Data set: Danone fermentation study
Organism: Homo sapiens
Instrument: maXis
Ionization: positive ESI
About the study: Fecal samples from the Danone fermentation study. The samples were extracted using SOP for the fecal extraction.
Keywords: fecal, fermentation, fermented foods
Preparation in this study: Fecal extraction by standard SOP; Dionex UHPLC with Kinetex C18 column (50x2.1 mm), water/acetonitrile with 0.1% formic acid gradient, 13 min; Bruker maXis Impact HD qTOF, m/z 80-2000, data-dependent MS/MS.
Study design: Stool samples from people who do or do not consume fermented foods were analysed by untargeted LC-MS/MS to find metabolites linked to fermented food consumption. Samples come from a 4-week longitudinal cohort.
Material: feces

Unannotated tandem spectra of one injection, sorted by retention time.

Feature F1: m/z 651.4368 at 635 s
productMz = [158.9636, 177.0128, 226.9483, 243.9374, 311.9226, 337.1057, 338.1077, 339.1128, 380.2539, 430.9206, 515.8925, 516.9550, 604.2962, 629.1091, 648.1149, 648.4434, 649.4543, 651.4435];
intensity = [65, 36, 73, 35, 61, 1000, 340, 37, 55, 38, 38, 34, 36, 36, 40, 125, 104, 538];

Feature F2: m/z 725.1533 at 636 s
productMz = [158.9644, 216.9234, 226.9532, 430.9144, 685.4356, 685.6393, 686.4402, 687.4404, 705.4704, 706.1530, 706.4869, 706.7514, 706.8203, 707.1580, 707.4903, 722.4946, 723.5106, 725.1569];
intensity = [27, 30, 36, 24, 407, 26, 149, 41, 28, 894, 1000, 44, 431, 213, 71, 39, 44, 474];

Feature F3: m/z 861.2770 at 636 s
productMz = [158.9625, 216.9257, 226.9505, 347.2209, 362.9252, 707.1592, 803.2196, 803.8929, 824.3181, 853.6295, 857.0746, 857.6969, 858.0413, 858.9717, 859.0818, 859.3117, 859.6984, 861.2652];
intensity = [36, 25, 62, 19, 24, 20, 38, 37, 23, 26, 20, 23, 18, 19, 18, 27, 19, 1000];

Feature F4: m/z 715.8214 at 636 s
productMz = [158.9641, 213.0100, 226.9481, 331.2256, 438.3100, 447.9134, 537.9595, 584.8938, 647.5669, 648.5767, 712.1413, 712.4697, 712.5751, 712.9786, 713.4764, 713.5618, 713.7646, 715.8195];
intensity = [164, 93, 434, 112, 123, 202, 90, 93, 202, 104, 221, 224, 153, 120, 142, 164, 115, 1000];

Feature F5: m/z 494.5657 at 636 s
productMz = [87.0446, 90.9768, 158.9641, 183.0693, 226.9510, 271.3179, 289.1467, 291.0765, 291.9842, 294.9335, 350.9146, 359.1850, 362.9223, 385.6600, 428.9711, 443.5004, 492.5594, 494.5662];
intensity = [17, 121, 112, 21, 261, 19, 15, 15, 24, 18, 16, 15, 40, 23, 20, 20, 63, 1000];

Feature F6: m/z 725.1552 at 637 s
productMz = [158.9660, 200.9525, 226.9487, 337.1046, 685.4364, 686.4449, 687.4553, 705.7997, 706.0205, 706.1526, 706.4846, 706.8216, 707.1544, 707.4946, 721.5096, 723.4625, 723.6168, 725.1544];
intensity = [56, 31, 64, 30, 585, 250, 36, 38, 33, 863, 1000, 500, 326, 53, 49, 55, 32, 705];

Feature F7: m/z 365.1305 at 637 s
productMz = [90.9767, 158.9646, 159.9805, 226.9195, 226.9514, 227.9555, 230.9866, 243.0688, 243.0982, 297.0276, 301.0715, 328.2267, 363.2369, 365.1356];
intensity = [125, 144, 6, 8, 144, 16, 7, 8, 19, 6, 6, 8, 8, 1000];

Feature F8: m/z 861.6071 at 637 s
productMz = [226.9509, 363.9170, 457.9649, 656.9525, 706.1470, 706.4859, 737.4877, 803.2178, 803.5583, 843.1951, 858.0616, 858.5689, 859.0901, 859.5835, 859.6552, 859.9448, 860.0567, 861.6010];
intensity = [24, 25, 23, 23, 23, 31, 28, 93, 63, 26, 36, 32, 41, 45, 37, 25, 24, 1000];

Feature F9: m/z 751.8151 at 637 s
productMz = [158.9638, 226.9484, 706.1544, 706.4818, 706.8159, 707.1572, 707.4838, 725.1539, 725.4874, 725.8306, 726.1638, 726.4896, 748.5051, 748.8353, 749.4959, 749.7636, 749.8412, 750.1719];
intensity = [336, 371, 904, 562, 493, 197, 241, 348, 351, 409, 354, 214, 281, 154, 1000, 174, 574, 220];

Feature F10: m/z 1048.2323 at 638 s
productMz = [88.8670, 158.9660, 200.9506, 226.9496, 329.1982, 362.9209, 447.2926, 735.4809, 774.9089, 842.8540, 1024.2085, 1041.8422, 1043.8470, 1045.2556, 1045.7524, 1046.2625, 1046.7046, 1048.2310];
intensity = [7, 15, 6, 14, 7, 7, 9, 6, 6, 7, 8, 7, 6, 23, 26, 26, 43, 1000];

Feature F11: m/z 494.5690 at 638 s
productMz = [90.9775, 158.9638, 226.9494, 230.2442, 244.0229, 256.9543, 270.3151, 299.9346, 327.8861, 362.9202, 452.1473, 453.3305, 491.5576, 492.3181, 492.4501, 492.5450, 492.9004, 494.5664];
intensity = [88, 76, 98, 28, 9, 12, 11, 9, 11, 19, 12, 9, 12, 15, 11, 25, 12, 1000];

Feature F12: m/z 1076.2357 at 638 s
productMz = [216.9110, 226.9522, 265.9660, 294.9514, 337.1048, 362.9242, 430.9104, 566.8913, 770.8348, 838.8347, 989.1671, 1044.8955, 1047.7305, 1048.2341, 1048.7161, 1073.1979, 1074.5181, 1076.2303];
intensity = [50, 344, 93, 84, 71, 174, 199, 64, 60, 56, 61, 47, 344, 223, 50, 56, 61, 1000];

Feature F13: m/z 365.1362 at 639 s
productMz = [90.9765, 158.9638, 162.9948, 226.9504, 243.0907, 299.3596, 363.2344, 365.1352];
intensity = [119, 79, 8, 129, 6, 6, 13, 1000];

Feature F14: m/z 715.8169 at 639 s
productMz = [177.0166, 226.9507, 342.2193, 447.8982, 495.3257, 645.5362, 647.4193, 696.5842, 706.5495, 711.8023, 712.2931, 712.4673, 712.5938, 712.8147, 713.3613, 713.4642, 713.9885, 715.8130];
intensity = [81, 396, 70, 149, 68, 125, 74, 87, 70, 85, 78, 101, 105, 95, 76, 137, 74, 1000];

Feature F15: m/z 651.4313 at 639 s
productMz = [158.9644, 175.9542, 226.9525, 243.9378, 337.1036, 338.1032, 339.1107, 362.9214, 365.1359, 379.9097, 430.9068, 447.9074, 637.4989, 648.4564, 648.5402, 649.1199, 649.4448, 651.4382];
intensity = [79, 41, 121, 62, 1000, 307, 47, 40, 40, 52, 128, 62, 42, 129, 40, 52, 83, 479];

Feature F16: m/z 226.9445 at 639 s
productMz = [90.9765, 158.9638, 159.9633, 226.9464];
intensity = [1000, 313, 25, 25];

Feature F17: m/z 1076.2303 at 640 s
productMz = [158.9623, 198.1243, 226.9529, 324.8988, 337.1037, 362.9190, 430.9137, 431.9064, 498.9053, 770.8608, 1047.7198, 1048.2340, 1048.7389, 1053.2241, 1073.7610, 1074.2518, 1074.5078, 1076.2333];
intensity = [57, 37, 274, 43, 40, 125, 154, 49, 63, 53, 76, 230, 49, 53, 88, 54, 44, 1000];

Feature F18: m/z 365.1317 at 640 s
productMz = [90.9761, 145.8351, 158.9623, 160.9644, 162.9949, 183.1904, 226.9517, 227.9596, 243.1021, 253.8753, 255.3076, 290.2637, 294.9382, 298.9752, 363.1508, 363.2417, 365.1354];
intensity = [141, 8, 146, 8, 12, 5, 225, 13, 13, 6, 8, 6, 8, 5, 17, 15, 1000];

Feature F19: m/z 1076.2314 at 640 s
productMz = [200.9558, 226.9505, 362.9243, 430.9193, 498.8990, 634.8936, 706.6518, 906.8406, 988.0948, 1046.7002, 1047.7274, 1048.2246, 1048.7500, 1053.2292, 1073.2354, 1073.7627, 1074.2654, 1076.2281];
intensity = [44, 227, 75, 70, 47, 42, 49, 39, 41, 57, 120, 133, 56, 59, 54, 47, 49, 1000];

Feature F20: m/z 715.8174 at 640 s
productMz = [177.0154, 226.9511, 243.9405, 296.1678, 337.1032, 362.9240, 379.7424, 401.9107, 437.2778, 447.9005, 647.5582, 712.4819, 713.1340, 713.4565, 713.7317, 713.9644, 714.1605, 715.8218];
intensity = [62, 185, 58, 70, 49, 48, 48, 45, 49, 104, 70, 107, 48, 85, 77, 98, 95, 1000];

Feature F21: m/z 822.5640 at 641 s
productMz = [87.0406, 226.9517, 422.8839, 706.4755, 785.5148, 802.8931, 803.2169, 803.5621, 803.8883, 807.1670, 819.5767, 820.2541, 820.4364, 820.5613, 820.9112, 820.9549, 821.0544, 822.5687];
intensity = [74, 181, 75, 96, 128, 294, 1000, 547, 263, 74, 162, 101, 75, 144, 133, 106, 236, 973];

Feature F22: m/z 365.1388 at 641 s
productMz = [90.9766, 106.0375, 108.9930, 138.9694, 141.9062, 158.9641, 159.9687, 162.9983, 226.9501, 227.2746, 227.9372, 227.9554, 230.9899, 243.0943, 288.1241, 298.9823, 321.6871, 365.1348];
intensity = [162, 5, 8, 7, 5, 77, 8, 16, 137, 6, 6, 9, 6, 24, 5, 8, 6, 1000];

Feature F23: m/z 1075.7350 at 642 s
productMz = [158.9622, 226.9165, 226.9515, 294.9402, 307.8480, 362.9223, 430.9188, 566.8909, 702.8550, 770.8722, 838.8365, 906.8161, 1047.7308, 1052.7439, 1053.2236, 1071.5067, 1073.7670, 1075.7296];
intensity = [90, 44, 248, 41, 45, 185, 117, 55, 55, 66, 55, 56, 167, 42, 64, 40, 46, 1000];

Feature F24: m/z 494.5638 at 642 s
productMz = [90.9769, 95.0815, 158.9618, 222.9714, 226.9484, 243.2506, 269.1398, 272.3180, 290.2618, 294.9333, 358.0742, 377.1909, 395.1919, 424.0923, 430.9170, 434.2895, 491.4137, 494.5660];
intensity = [74, 16, 34, 15, 120, 14, 21, 14, 16, 25, 15, 15, 16, 14, 16, 18, 19, 1000];

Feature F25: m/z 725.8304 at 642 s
productMz = [685.3691, 685.4360, 686.4368, 687.4561, 706.1516, 706.4855, 706.8221, 707.1564, 707.5049, 718.8374, 722.5217, 723.1667, 723.5042, 723.5997, 723.8275, 724.1658, 725.8299];
intensity = [18, 256, 121, 34, 328, 311, 169, 98, 29, 19, 17, 42, 22, 18, 34, 31, 1000];

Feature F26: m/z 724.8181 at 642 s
productMz = [87.0397, 226.9469, 311.7272, 679.4612, 685.4350, 686.4417, 687.4476, 704.4843, 705.7861, 706.1514, 706.4848, 706.8231, 707.1504, 709.4761, 721.4761, 721.6338, 722.5174, 724.8204];
intensity = [33, 22, 21, 28, 287, 198, 54, 33, 32, 247, 327, 122, 62, 29, 46, 26, 24, 1000];

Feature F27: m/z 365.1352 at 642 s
productMz = [90.9772, 135.0842, 158.9641, 159.9691, 160.9680, 162.9966, 222.0879, 226.9510, 227.9571, 243.0967, 251.2989, 295.0999, 306.3097, 363.2419, 365.1358];
intensity = [106, 7, 97, 9, 5, 10, 6, 156, 15, 17, 6, 6, 8, 26, 1000];

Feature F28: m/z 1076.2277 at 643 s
productMz = [87.0427, 158.9642, 226.9483, 298.9638, 320.1581, 362.9237, 430.9170, 498.9126, 706.6437, 838.8524, 1047.7402, 1048.2191, 1052.6932, 1053.2230, 1053.7303, 1073.2560, 1073.7809, 1076.2281];
intensity = [51, 96, 180, 44, 34, 74, 115, 41, 41, 58, 90, 62, 36, 60, 51, 55, 46, 1000];

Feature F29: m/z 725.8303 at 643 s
productMz = [87.0430, 226.9477, 345.2384, 685.3562, 685.4362, 686.4375, 687.4481, 705.4806, 706.1482, 706.4850, 706.8262, 707.1500, 707.4972, 723.1706, 723.5016, 723.8386, 724.1849, 725.8319];
intensity = [24, 22, 17, 17, 177, 91, 22, 16, 211, 138, 107, 25, 15, 18, 41, 35, 46, 1000];

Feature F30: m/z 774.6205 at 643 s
productMz = [158.9635, 226.9525, 362.9252, 430.9087, 498.9055, 566.8782, 706.6321, 706.8151, 707.4717, 707.6401, 708.6403, 725.4746, 725.5234, 725.8538, 770.5109, 771.0010, 771.6104, 771.9945];
intensity = [296, 836, 155, 128, 123, 81, 1000, 61, 61, 248, 97, 108, 76, 81, 64, 79, 87, 81];

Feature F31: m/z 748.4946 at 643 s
productMz = [226.9537, 243.9420, 362.9310, 701.4861, 706.1502, 706.4836, 706.8210, 709.3896, 724.8168, 725.1555, 725.4985, 725.8249, 726.1599, 726.4937, 744.8339, 745.5868, 746.5260, 748.5031];
intensity = [479, 121, 137, 119, 194, 174, 190, 188, 1000, 720, 967, 883, 311, 333, 256, 208, 121, 143];

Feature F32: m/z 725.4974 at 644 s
productMz = [184.8891, 226.9486, 229.1419, 257.1689, 334.8775, 658.9552, 685.4359, 686.4426, 687.4463, 706.1522, 706.4880, 706.8189, 707.1536, 709.4799, 722.4727, 723.4932, 723.8310, 725.4969];
intensity = [14, 13, 11, 14, 12, 11, 205, 91, 27, 85, 63, 59, 22, 21, 15, 38, 18, 1000];

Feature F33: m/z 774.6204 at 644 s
productMz = [158.9652, 226.9514, 227.9540, 294.9402, 298.9756, 362.9261, 430.9122, 498.8977, 566.8896, 706.1486, 706.6316, 707.6436, 708.6475, 725.5056, 725.8463, 728.6176, 753.5314, 771.5255];
intensity = [275, 874, 113, 70, 70, 349, 170, 131, 69, 69, 1000, 395, 112, 86, 119, 82, 57, 102];

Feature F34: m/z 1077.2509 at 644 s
productMz = [226.9504, 227.9593, 294.9385, 362.9226, 430.9177, 498.9051, 770.8406, 1047.7308, 1052.7396, 1053.2231, 1053.6652, 1053.7216, 1054.7369, 1073.7355, 1074.2522, 1074.7761, 1075.7292, 1077.2511];
intensity = [306, 43, 37, 77, 85, 38, 57, 121, 47, 82, 42, 43, 41, 44, 58, 72, 1000, 844];

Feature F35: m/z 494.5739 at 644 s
productMz = [90.9764, 158.9632, 188.0431, 193.1262, 200.1691, 203.1324, 226.9517, 242.2905, 283.9785, 292.9977, 294.3098, 327.8858, 362.9207, 427.9185, 430.9247, 491.3322, 492.5479, 494.5672];
intensity = [33, 87, 11, 11, 12, 10, 157, 11, 12, 13, 15, 13, 16, 11, 11, 11, 37, 1000];

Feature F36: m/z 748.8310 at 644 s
productMz = [158.9651, 226.9520, 706.1688, 706.4695, 724.8231, 724.9492, 725.0416, 725.1522, 725.4325, 725.4919, 725.8342, 726.1690, 726.4988, 726.8275, 745.1912, 745.4316, 745.5101, 745.5939];
intensity = [105, 301, 78, 133, 411, 81, 106, 637, 117, 1000, 838, 677, 360, 99, 94, 109, 157, 112];

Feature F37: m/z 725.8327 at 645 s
productMz = [216.9266, 226.9565, 255.1607, 685.4362, 686.4387, 687.4460, 705.8001, 706.1553, 706.4908, 706.8225, 707.4882, 723.1761, 723.4294, 723.4969, 723.5523, 723.8315, 724.1790, 725.8318];
intensity = [13, 14, 14, 154, 65, 13, 17, 52, 72, 47, 12, 28, 12, 31, 15, 24, 31, 1000];

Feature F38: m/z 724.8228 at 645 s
productMz = [87.0438, 158.9674, 226.9527, 525.3484, 679.4674, 685.4371, 686.3101, 686.4493, 687.4315, 691.9252, 706.1502, 706.4855, 706.8207, 721.5010, 723.1719, 724.8176];
intensity = [44, 33, 73, 35, 37, 366, 32, 88, 44, 38, 118, 114, 81, 54, 72, 1000];

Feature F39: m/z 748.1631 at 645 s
productMz = [158.9635, 226.9506, 270.9815, 430.9103, 706.1570, 724.8140, 725.1573, 725.4930, 725.8308, 726.0858, 726.1673, 726.4949, 726.8260, 744.4941, 744.8310, 745.1694, 745.4732, 745.5909];
intensity = [90, 267, 85, 74, 74, 271, 375, 1000, 726, 82, 763, 280, 75, 194, 182, 170, 98, 78];

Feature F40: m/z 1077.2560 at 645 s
productMz = [226.9529, 265.9597, 294.9361, 362.9258, 407.0542, 430.9187, 707.6417, 906.8240, 1047.7413, 1053.2374, 1053.7542, 1069.4822, 1073.7438, 1074.2855, 1074.7812, 1075.2754, 1075.7284, 1077.2542];
intensity = [302, 35, 41, 71, 33, 142, 35, 46, 35, 52, 62, 43, 62, 49, 52, 36, 872, 1000];

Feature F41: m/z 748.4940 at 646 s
productMz = [226.9535, 270.9867, 336.9146, 362.9265, 701.4812, 706.1535, 724.8215, 725.1517, 725.4957, 725.7251, 725.8329, 726.1631, 726.3334, 726.5070, 726.8326, 734.6645, 744.8444, 746.5671];
intensity = [109, 63, 81, 62, 105, 99, 248, 316, 1000, 71, 998, 919, 64, 321, 149, 64, 161, 107];

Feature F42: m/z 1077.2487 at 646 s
productMz = [226.9530, 362.9272, 430.9148, 434.8806, 838.8454, 1046.6892, 1047.7255, 1048.2142, 1048.7465, 1052.7338, 1053.2181, 1054.9580, 1072.3082, 1074.3031, 1075.4227, 1075.6130, 1075.7257, 1077.2482];
intensity = [104, 110, 129, 31, 43, 31, 45, 62, 37, 66, 49, 33, 36, 35, 30, 44, 718, 1000];

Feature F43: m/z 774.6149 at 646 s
productMz = [158.9644, 226.9498, 294.9393, 362.9254, 430.9158, 498.8958, 706.6352, 707.4920, 707.6389, 708.6283, 725.4929, 725.8318, 726.1818, 729.5981, 770.4729, 770.9958, 771.4766, 771.8345];
intensity = [266, 925, 118, 312, 362, 106, 1000, 80, 436, 123, 80, 151, 64, 58, 69, 89, 117, 74];

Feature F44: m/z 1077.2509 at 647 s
productMz = [226.9524, 296.9959, 310.9261, 352.9126, 362.9272, 430.9112, 498.9147, 566.8837, 702.8542, 770.8602, 989.1583, 1010.7138, 1047.7557, 1053.7384, 1074.2972, 1075.6338, 1075.7197, 1077.2518];
intensity = [147, 22, 22, 24, 94, 73, 24, 29, 34, 53, 29, 23, 29, 29, 29, 37, 513, 1000];

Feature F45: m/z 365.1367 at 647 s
productMz = [90.9141, 90.9757, 91.9789, 158.9629, 159.9673, 161.0192, 162.9970, 184.8986, 226.9101, 226.9505, 227.9534, 228.9596, 243.1152, 286.6895, 305.1973, 319.2653, 363.2477, 365.1354];
intensity = [8, 165, 10, 103, 11, 6, 10, 16, 13, 196, 16, 21, 11, 8, 5, 5, 15, 1000];

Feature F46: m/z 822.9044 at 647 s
productMz = [158.9651, 166.1019, 184.0003, 226.9560, 429.2739, 706.5234, 785.9964, 802.8958, 803.1683, 803.2194, 803.5510, 803.8766, 804.2214, 819.5375, 820.5442, 820.9218, 821.0743, 822.9034];
intensity = [73, 87, 61, 201, 61, 58, 64, 185, 161, 360, 213, 119, 68, 85, 172, 122, 117, 1000];

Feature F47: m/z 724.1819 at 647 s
productMz = [99.0811, 117.0922, 158.9633, 226.9575, 371.2526, 387.2353, 447.2896, 621.4181, 685.4332, 686.4406, 687.4517, 705.4512, 706.1484, 706.4960, 719.8648, 721.4924, 721.6271, 722.4946];
intensity = [82, 84, 84, 137, 82, 100, 82, 104, 1000, 305, 92, 78, 199, 169, 78, 113, 85, 103];

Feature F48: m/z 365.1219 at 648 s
productMz = [90.9762, 158.9626, 163.0006, 163.0720, 168.0344, 226.9097, 226.9505, 227.9518, 230.9757, 242.0950, 243.1030, 250.9532, 363.1941, 363.2479];
intensity = [566, 527, 79, 55, 24, 40, 1000, 89, 34, 25, 82, 30, 24, 36];

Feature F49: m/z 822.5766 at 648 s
productMz = [158.9630, 226.9530, 362.9327, 617.4333, 685.4624, 786.5197, 798.1996, 802.5576, 802.8937, 803.2283, 803.5619, 803.8861, 803.9060, 819.7484, 819.8937, 820.5841, 820.9105, 822.5693];
intensity = [63, 113, 51, 30, 41, 38, 76, 32, 106, 125, 106, 57, 70, 33, 48, 47, 31, 1000];

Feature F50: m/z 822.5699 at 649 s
productMz = [139.0944, 158.9643, 226.9493, 592.4540, 615.5870, 683.2123, 685.4271, 767.2222, 797.8444, 802.8767, 803.2201, 803.5781, 806.8754, 813.0883, 818.5381, 818.8930, 820.5533, 822.5713];
intensity = [43, 46, 156, 51, 48, 44, 62, 53, 76, 87, 171, 103, 59, 45, 62, 44, 45, 1000];

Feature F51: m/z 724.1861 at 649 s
productMz = [90.9755, 157.1262, 286.8557, 325.2204, 445.2816, 447.2941, 505.3390, 621.4160, 677.4387, 679.4616, 685.4437, 686.4384, 705.4896, 706.1495, 721.5087, 722.5106];
intensity = [95, 95, 95, 166, 98, 157, 154, 102, 95, 134, 1000, 278, 95, 164, 151, 198];

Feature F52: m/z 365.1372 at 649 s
productMz = [90.9766, 129.9866, 158.9638, 159.9664, 161.0021, 161.0226, 182.9639, 184.1722, 209.1463, 226.9505, 227.9571, 228.9846, 243.1036, 296.9955, 336.1882, 363.1720, 363.2410, 365.1355];
intensity = [122, 10, 163, 15, 6, 8, 6, 7, 8, 149, 12, 5, 14, 9, 8, 10, 8, 1000];

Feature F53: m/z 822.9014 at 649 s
productMz = [226.9507, 298.9762, 362.9219, 397.2943, 430.9144, 615.5721, 785.5132, 797.8541, 798.1614, 802.8747, 803.2108, 803.5507, 819.6633, 820.2357, 820.5542, 820.8989, 821.0541, 822.9061];
intensity = [177, 35, 68, 38, 52, 50, 50, 52, 38, 69, 136, 112, 44, 35, 86, 66, 73, 1000];

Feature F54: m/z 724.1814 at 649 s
productMz = [81.0325, 226.9523, 351.2270, 503.3285, 505.3381, 642.4501, 679.4628, 685.4352, 686.4479, 706.1516, 720.4711, 721.4548, 721.5154, 721.8453, 724.1843];
intensity = [154, 172, 166, 154, 139, 137, 199, 1000, 303, 137, 137, 141, 228, 164, 239];

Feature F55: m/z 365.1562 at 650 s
productMz = [90.9770, 91.9801, 158.9637, 159.9697, 162.9993, 193.8169, 223.0839, 226.9503, 230.9884, 243.0815, 243.1003, 245.1552, 250.2214, 298.9667, 336.0592, 337.1831, 363.2538, 363.2975];
intensity = [1000, 72, 673, 64, 48, 53, 48, 955, 61, 48, 61, 42, 48, 44, 45, 52, 61, 60];

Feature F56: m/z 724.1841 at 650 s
productMz = [175.1335, 273.1811, 302.2044, 325.2124, 337.1051, 447.2931, 679.4678, 685.4403, 686.4322, 687.4517, 706.4799, 718.5124, 721.4799, 721.5983, 722.5176];
intensity = [145, 173, 123, 141, 173, 148, 148, 1000, 409, 236, 245, 148, 212, 153, 183];

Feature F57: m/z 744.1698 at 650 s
productMz = [150.1277, 226.9572, 674.5997, 724.7988, 725.1171, 725.4950, 725.5722, 725.7384, 725.8313, 725.9529, 726.0994, 726.1617, 726.4980, 726.8284, 740.5344, 740.8657, 741.5255, 744.1648];
intensity = [151, 144, 46, 43, 41, 712, 48, 53, 1000, 54, 38, 477, 170, 111, 38, 46, 63, 325];

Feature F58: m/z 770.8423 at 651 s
productMz = [158.9630, 226.9490, 294.9390, 362.9260, 430.9133, 498.9025, 499.9048, 566.8826, 706.6282, 725.4941, 725.8384, 726.1597, 726.5123, 744.5029, 744.8373, 767.6545, 768.8475, 769.1917];
intensity = [505, 1000, 124, 389, 504, 252, 126, 280, 217, 266, 270, 335, 206, 172, 149, 134, 257, 247];

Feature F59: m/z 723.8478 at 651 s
productMz = [87.0426, 117.0989, 213.1095, 226.9526, 247.8286, 255.1534, 505.3341, 554.3699, 563.3796, 621.4066, 685.4371, 686.4460, 687.4376, 719.4928, 720.4970, 721.4507, 721.5138, 723.8424];
intensity = [160, 127, 123, 246, 125, 119, 123, 123, 238, 123, 1000, 354, 117, 121, 135, 148, 301, 217];

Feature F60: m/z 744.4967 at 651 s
productMz = [134.9992, 150.1285, 226.9466, 472.8997, 554.8668, 676.6202, 724.8196, 725.1443, 725.4992, 725.8303, 726.1651, 726.4984, 733.1528, 741.4911, 741.5969, 742.5186, 742.8480, 744.4955];
intensity = [50, 55, 67, 48, 57, 56, 91, 50, 1000, 757, 686, 415, 46, 42, 52, 46, 42, 309];

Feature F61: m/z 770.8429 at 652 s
productMz = [158.9646, 226.9508, 362.9220, 430.9111, 498.9013, 566.8847, 634.8784, 706.6342, 725.4946, 725.8298, 726.1707, 726.4954, 744.5056, 744.8402, 767.5182, 768.5144, 768.8472, 769.1916];
intensity = [314, 1000, 287, 496, 429, 341, 139, 89, 228, 286, 279, 262, 128, 139, 91, 118, 280, 183];

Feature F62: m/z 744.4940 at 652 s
productMz = [90.9763, 158.9613, 200.9486, 226.9453, 265.9615, 337.1038, 362.9442, 430.9173, 677.8368, 724.7983, 725.1455, 725.4993, 725.8311, 726.1665, 726.3512, 726.5048, 726.8328, 744.4974];
intensity = [41, 52, 59, 86, 49, 34, 34, 43, 40, 58, 87, 1000, 729, 426, 34, 248, 104, 387];

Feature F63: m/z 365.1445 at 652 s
productMz = [90.9772, 114.0926, 158.9623, 159.9689, 160.9718, 163.0022, 163.0735, 203.2427, 226.9512, 227.2636, 227.9519, 228.9542, 243.0927, 244.9714, 308.7812, 351.3601, 363.2005];
intensity = [805, 43, 541, 41, 34, 28, 34, 36, 1000, 37, 80, 52, 33, 46, 31, 37, 48];

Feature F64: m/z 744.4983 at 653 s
productMz = [150.1267, 226.9509, 387.1952, 430.9069, 676.6211, 725.1456, 725.4981, 725.5885, 725.8325, 725.8963, 726.0747, 726.1667, 726.5005, 726.8344, 727.4968, 742.4912, 742.9978, 744.5007];
intensity = [53, 56, 21, 28, 35, 51, 720, 24, 1000, 30, 28, 584, 188, 40, 25, 40, 30, 537];

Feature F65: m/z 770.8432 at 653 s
productMz = [158.9639, 226.9516, 294.9371, 298.9666, 362.9296, 430.9163, 498.9011, 566.8914, 634.8842, 725.4988, 725.8336, 726.1677, 726.5002, 744.1970, 744.4997, 744.8423, 768.8502, 769.1849];
intensity = [243, 1000, 66, 70, 198, 259, 217, 277, 85, 183, 263, 152, 119, 65, 76, 166, 127, 293];

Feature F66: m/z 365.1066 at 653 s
productMz = [90.9772, 92.9778, 145.0329, 158.9627, 161.0133, 162.9989, 182.8884, 184.8922, 226.9502, 226.9982, 230.9938, 243.0986, 293.1307, 298.9460, 343.8321, 363.2383];
intensity = [840, 53, 60, 962, 70, 99, 36, 41, 1000, 39, 96, 159, 48, 51, 48, 130];

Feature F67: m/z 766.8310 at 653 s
productMz = [101.0709, 158.9652, 226.9523, 362.9253, 430.9085, 498.8965, 566.8929, 725.5034, 725.8368, 726.1445, 744.1627, 744.4630, 744.4948, 744.8296, 763.0059, 763.5107, 763.8455, 764.5139];
intensity = [522, 525, 1000, 125, 237, 244, 177, 192, 162, 87, 192, 93, 124, 229, 78, 244, 166, 122];

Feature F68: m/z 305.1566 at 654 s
productMz = [90.9715, 167.0319, 168.0346, 170.9685, 212.2348, 233.0847, 234.1080, 236.9760, 303.1313, 305.1546];
intensity = [44, 44, 37, 48, 54, 42, 29, 49, 68, 1000];

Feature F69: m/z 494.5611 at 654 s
productMz = [90.9755, 153.1408, 158.9638, 161.0195, 184.9732, 192.9651, 226.9508, 282.2971, 294.0002, 294.9381, 362.9200, 366.3525, 426.0129, 459.7952, 491.4878, 492.2345, 493.0131, 494.5658];
intensity = [25, 15, 36, 10, 11, 11, 205, 11, 12, 32, 23, 11, 15, 11, 13, 15, 15, 1000];

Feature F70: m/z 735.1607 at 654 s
productMz = [158.9639, 226.9528, 337.2285, 362.9177, 363.9344, 430.9119, 447.9165, 498.9002, 566.8964, 634.8948, 689.4315, 698.4517, 731.4861, 731.5994, 731.8407, 733.4927, 733.6017, 735.1635];
intensity = [203, 1000, 83, 117, 95, 352, 86, 93, 125, 102, 73, 85, 112, 112, 105, 144, 159, 384];

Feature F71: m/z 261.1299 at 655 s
productMz = [90.9722, 123.0440, 125.0315, 188.1040, 189.0986, 197.9832, 221.1928, 235.0173, 261.1294];
intensity = [10, 12, 13, 12, 9, 14, 13, 26, 1000];

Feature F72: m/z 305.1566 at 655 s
productMz = [80.0476, 91.0532, 170.9611, 212.2181, 213.2440, 219.2561, 233.0704, 243.1369, 247.1123, 269.0961, 303.1147, 305.1554];
intensity = [24, 86, 34, 27, 109, 34, 32, 34, 29, 27, 73, 1000];

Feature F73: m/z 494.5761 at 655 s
productMz = [90.9764, 101.0676, 128.9544, 158.9656, 196.9704, 226.9530, 233.0735, 242.2789, 269.2808, 287.1081, 294.9028, 309.9165, 333.1292, 339.0480, 362.9257, 436.4073, 441.2322, 491.3136];
intensity = [837, 100, 86, 605, 118, 1000, 125, 218, 97, 104, 97, 93, 107, 118, 246, 97, 125, 170];

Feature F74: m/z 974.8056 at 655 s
productMz = [158.9653, 226.9516, 294.9408, 309.1374, 337.0985, 362.9279, 363.9256, 430.9124, 498.8731, 566.8878, 634.8670, 702.8628, 703.8744, 719.8436, 770.8375, 838.8375, 918.6387, 971.7733];
intensity = [118, 1000, 164, 74, 80, 453, 78, 661, 110, 283, 164, 313, 86, 76, 226, 114, 82, 80];
